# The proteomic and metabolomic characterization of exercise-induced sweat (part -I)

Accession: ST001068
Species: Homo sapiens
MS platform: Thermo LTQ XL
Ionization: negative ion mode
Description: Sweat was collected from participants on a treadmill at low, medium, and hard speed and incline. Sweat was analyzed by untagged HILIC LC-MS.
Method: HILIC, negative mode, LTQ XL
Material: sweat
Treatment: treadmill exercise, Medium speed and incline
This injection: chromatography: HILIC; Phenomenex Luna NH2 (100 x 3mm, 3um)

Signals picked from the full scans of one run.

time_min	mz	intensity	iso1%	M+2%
10.13	107.045	2.8e4	-	-
10.15	134.036	2.2e4	-	-
10.18	186.828	2.1e4	-	-
10.20	107.045	2.4e4	-	-
10.23	122.037	2.1e4	-	-
10.25	135.031	2.9e4	-	-
10.26	137.010	2.7e4	-	-
10.27	186.799	2.2e4	-	-
10.28	107.026	2.9e4	-	-
10.28	186.804	2.6e4	-	-
10.28	134.036	2.3e4	-	-
10.28	135.031	2.4e4	-	-
10.29	107.045	2.1e4	-	-
10.31	122.036	2.1e4	-	-
10.33	186.818	2.2e4	-	-
10.35	134.037	3.3e4	-	-
10.37	186.793	2.1e4	-	-
10.40	145.052	3.0e4	-	-
10.40	134.036	2.4e4	-	-
10.42	129.057	2.4e4	-	-
10.44	186.808	2.3e4	-	-
10.45	166.016	2.2e4	-	-
10.49	186.800	2.1e4	-	-
10.49	135.031	2.4e4	-	-
10.54	186.815	2.4e4	-	-
10.56	135.031	2.3e4	-	-
10.58	134.037	3.2e4	-	-
10.59	122.037	2.6e4	-	-
10.61	135.031	2.5e4	-	-
10.64	104.036	3.0e4	-	-
10.66	145.053	2.6e4	-	-
10.66	120.057	2.2e4	-	-
10.67	136.052	5.4e4	-	-
10.67	111.021	2.7e4	-	-
10.67	114.020	2.6e4	-	-
10.68	104.036	2.9e4	-	-
10.70	176.960	2.1e4	-	-
10.71	304.915	1.1e5	-	-
10.71	175.960	6.7e4	-	-
10.72	174.957	1.8e6	-	-
10.72	146.962	7.7e4	-	-
10.73	129.056	2.0e4	-	-
10.74	145.052	2.2e4	-	-
10.74	242.944	3.5e4	-	-
10.74	130.967	4.4e4	-	-
10.74	178.950	4.1e4	-	-
10.76	134.037	3.6e4	-	-
10.77	176.960	2.4e4	-	-
10.77	114.020	2.4e4	-	-
10.77	122.037	2.2e4	-	-
10.80	120.057	3.1e4	-	-
10.80	135.030	2.1e4	-	-
10.80	242.944	2.9e4	-	-
10.83	104.036	2.1e4	-	-
10.84	172.831	2.2e4	-	-
10.85	170.834	2.9e4	-	-
10.85	145.053	2.4e4	-	-
10.85	125.036	2.0e4	-	-
10.88	186.796	2.9e4	-	-
10.89	122.037	2.3e4	-	-
10.90	104.036	2.5e4	-	-
10.90	168.837	2.4e4	-	-
10.93	122.037	3.1e4	-	-
10.93	114.020	2.7e4	-	-
10.94	104.036	2.4e4	-	-
10.94	107.045	3.6e4	-	-
10.95	304.915	2.5e4	-	-
10.96	135.031	2.5e4	-	-
10.97	111.020	2.4e4	-	-
10.98	145.053	2.1e4	-	-
11.00	186.814	2.9e4	-	-
11.01	114.020	2.7e4	-	-
11.04	120.057	2.3e4	-	-
11.04	129.056	2.2e4	-	-
11.08	145.052	2.4e4	-	-
11.11	122.037	2.1e4	-	-
11.16	134.037	3.1e4	-	-
11.16	111.020	2.1e4	-	-
11.17	120.057	2.5e4	-	-
11.21	129.056	3.4e4	-	-
11.22	122.037	2.6e4	-	-
11.27	145.052	2.2e4	-	-
11.27	135.031	2.5e4	-	-
11.31	109.041	5.9e4	-	-
11.31	120.057	2.4e4	-	-
11.31	122.037	3.2e4	-	-
11.31	145.053	2.0e4	-	-
11.31	111.020	2.0e4	-	-
11.36	145.053	2.7e4	-	-
11.38	106.042	7.1e5	-	-
11.38	107.026	4.2e4	-	-
11.40	107.037	2.1e4	-	-
11.40	123.021	2.0e4	-	-
11.41	108.021	2.4e4	-	-
11.43	129.031	2.0e4	-	-
11.45	128.960	4.0e4	-	-
11.47	145.053	2.6e4	-	-
11.47	135.031	2.3e4	-	-
11.48	134.037	3.1e4	-	-
11.50	111.021	2.4e4	-	-
11.53	145.053	2.4e4	-	-
11.53	107.036	2.0e4	-	-
11.54	114.020	2.5e4	-	-
11.54	125.036	2.2e4	-	-
11.55	122.037	2.8e4	-	-
11.56	120.057	2.3e4	-	-
11.62	135.031	2.1e4	-	-
11.63	114.020	2.0e4	-	-
11.64	186.810	2.5e4	-	-
11.66	129.056	2.4e4	-	-
11.67	123.021	2.1e4	-	-
11.68	145.053	2.2e4	-	-
11.72	135.030	2.1e4	-	-
11.72	125.036	2.1e4	-	-
11.78	135.031	2.0e4	-	-
11.78	122.037	2.0e4	-	-
11.81	114.020	2.4e4	-	-
11.82	111.021	2.1e4	-	-
11.82	145.052	2.3e4	-	-
11.85	134.037	3.1e4	-	-
11.85	122.037	2.4e4	-	-
11.91	134.037	2.1e4	-	-
11.92	104.036	2.2e4	-	-
11.93	135.031	2.3e4	-	-
11.97	107.045	2.1e4	-	-
12.04	140.986	2.4e4	-	-
12.09	186.798	2.1e4	-	-
12.11	135.031	2.5e4	-	-
12.14	136.052	2.9e4	-	-
12.15	107.026	2.3e4	-	-
12.26	100.961	2.0e4	-	-
12.31	135.031	3.1e4	-	-
12.31	140.987	2.7e4	-	-
12.38	186.805	2.2e4	-	-
12.39	135.031	3.1e4	-	-
12.41	109.042	2.2e4	-	-
12.48	109.041	2.1e4	-	-
12.48	186.821	2.3e4	-	-
12.51	186.812	2.3e4	-	-
12.57	140.987	2.9e4	-	-
12.61	135.030	2.5e4	-	-
12.65	166.016	2.2e4	-	-
12.72	186.807	2.1e4	-	-
12.75	135.030	2.7e4	-	-
12.83	140.987	3.1e4	-	-
12.85	186.813	2.1e4	-	-
12.86	128.960	2.8e4	-	-
12.86	166.015	2.2e4	-	-
12.89	135.030	3.2e4	-	-
12.93	140.987	3.2e4	-	-
12.97	135.030	2.5e4	-	-
13.05	121.030	4.5e4	-	-
13.10	135.031	3.1e4	-	-
13.13	128.960	2.2e4	-	-
13.14	135.030	2.5e4	-	-
13.22	186.802	2.2e4	-	-
13.24	135.030	3.9e4	-	-
13.27	140.986	2.2e4	-	-
13.34	135.031	3.3e4	-	-
13.35	121.030	3.3e4	-	-
13.39	140.987	2.9e4	-	-
13.43	135.031	3.3e4	-	-
13.48	186.815	3.0e4	-	-
13.48	166.015	2.6e4	-	-
13.54	135.031	2.8e4	-	-
13.56	128.960	2.5e4	-	-
13.57	257.070	2.7e4	-	-
13.62	186.798	2.7e4	-	-
13.63	121.030	3.5e4	-	-
13.66	135.031	2.6e4	-	-
13.67	257.070	3.2e4	-	-
13.70	140.987	2.6e4	-	-
13.74	121.030	3.2e4	-	-
13.75	249.037	2.0e4	-	-
13.78	135.030	2.6e4	-	-
13.85	186.796	2.5e4	-	-
13.85	115.041	2.3e4	-	-
13.86	128.960	2.5e4	-	-
13.87	257.069	3.6e4	-	-
13.89	166.015	2.2e4	-	-
13.93	128.961	2.3e4	-	-
13.95	186.806	2.5e4	-	-
13.96	121.030	3.5e4	-	-
13.97	115.040	3.1e4	-	-
13.97	247.042	2.8e4	-	-
13.97	166.015	2.7e4	-	-
14.04	128.960	3.0e4	-	-
14.08	121.030	3.7e4	-	-
14.09	166.015	2.2e4	-	-
14.10	135.031	3.3e4	-	-
14.12	121.030	2.7e4	-	-
14.13	137.009	2.8e4	-	-
14.19	128.960	2.3e4	-	-
14.22	121.030	3.1e4	-	-
14.24	257.071	3.8e4	-	-
14.25	135.030	2.3e4	-	-
14.29	121.030	2.9e4	-	-
14.30	135.030	3.5e4	-	-
14.31	100.961	7.3e4	-	-
14.32	186.812	2.7e4	-	-
